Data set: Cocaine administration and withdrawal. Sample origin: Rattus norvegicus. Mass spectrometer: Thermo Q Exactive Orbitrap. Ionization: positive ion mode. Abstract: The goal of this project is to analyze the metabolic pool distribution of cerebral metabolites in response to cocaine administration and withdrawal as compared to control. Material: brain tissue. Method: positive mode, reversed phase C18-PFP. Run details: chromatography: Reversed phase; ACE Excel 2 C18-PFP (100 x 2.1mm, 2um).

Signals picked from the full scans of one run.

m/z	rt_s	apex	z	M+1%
326.7	360	2.9e5	-	-
208.7	360	2.7e5	-	-
161.0	360	1.5e5	-	-
608.3	365	2.4e5	-	-
96.9	368	1.6e5	-	-
338.4	368	1.6e5	1	29
282.7	370	1.8e5	-	-
636.3	372	1.6e5	-	-
186.9	373	1.9e5	-	-
141.2	373	1.5e5	-	-
87.2	375	3.4e5	1	8
139.1	375	2.6e5	-	-
180.3	376	1.9e5	-	-
181.0	376	3.9e5	-	-
145.2	377	3.6e5	-	-
125.1	377	2.7e5	1	6
182.0	377	2.6e5	-	-
195.8	378	9.3e5	1	15
96.8	378	4.2e5	1	4
195.2	379	1.9e5	-	-
